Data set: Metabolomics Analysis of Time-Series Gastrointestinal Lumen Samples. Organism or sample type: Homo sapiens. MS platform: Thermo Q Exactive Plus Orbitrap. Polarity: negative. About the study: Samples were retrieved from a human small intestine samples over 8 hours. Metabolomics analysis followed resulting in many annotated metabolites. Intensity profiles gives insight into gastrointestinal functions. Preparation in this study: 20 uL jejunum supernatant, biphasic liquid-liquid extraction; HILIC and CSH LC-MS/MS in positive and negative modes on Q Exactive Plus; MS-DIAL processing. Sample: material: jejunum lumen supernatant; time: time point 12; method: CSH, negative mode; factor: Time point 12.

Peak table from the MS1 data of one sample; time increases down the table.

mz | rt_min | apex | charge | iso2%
923.5799 | 5.02 | 4.0e5 | - | -
210.1434 | 5.02 | 2.2e5 | - | -
544.4486 | 5.02 | 2.0e5 | - | -
816.5309 | 5.02 | 1.9e5 | - | -
554.4770 | 5.02 | 1.9e5 | - | -
823.5592 | 5.02 | 1.8e5 | - | -
1004.5808 | 5.02 | 1.6e5 | - | -
173.1167 | 5.03 | 1.3e5 | - | -
129.0541 | 5.03 | 1.2e5 | - | -
344.1342 | 5.04 | 4.5e5 | - | -
379.2671 | 5.04 | 1.3e5 | - | -
143.0697 | 5.04 | 1.1e5 | - | -
114.9346 | 5.04 | 1.1e5 | - | -
174.9523 | 5.04 | 2.9e5 | - | -
212.0958 | 5.04 | 2.6e5 | - | -
232.9233 | 5.04 | 2.3e5 | - | -
368.2457 | 5.04 | 2.3e5 | - | -
852.5735 | 5.04 | 1.6e5 | - | -
446.3549 | 5.04 | 1.2e5 | - | -
201.0241 | 5.04 | 1.1e5 | - | -
215.0032 | 5.05 | 2.3e5 | - | -
287.9932 | 5.05 | 1.7e5 | - | -
155.9452 | 5.05 | 1.2e5 | - | -
501.4145 | 5.07 | 1.2e5 | - | -
743.5398 | 5.08 | 1.6e5 | - | -
792.5297 | 5.08 | 1.4e5 | - | -
409.4034 | 5.08 | 1.4e5 | - | -
672.4131 | 5.08 | 1.3e5 | - | -
898.5765 | 5.08 | 6.8e5 | 1 | 12
187.3828 | 5.08 | 5.5e5 | - | -
204.1433 | 5.08 | 3.4e5 | - | -
1574.1319 | 5.08 | 3.1e5 | 1 | 39
187.3881 | 5.08 | 2.8e5 | - | -
135.0342 | 5.08 | 2.6e5 | - | -
204.1492 | 5.08 | 2.0e5 | - | -
1507.0898 | 5.08 | 1.7e5 | - | -
187.6387 | 5.08 | 1.1e5 | - | -
553.2824 | 5.09 | 1.8e5 | - | -
619.4594 | 5.09 | 1.4e5 | - | -
212.1268 | 5.09 | 9.2e5 | - | -
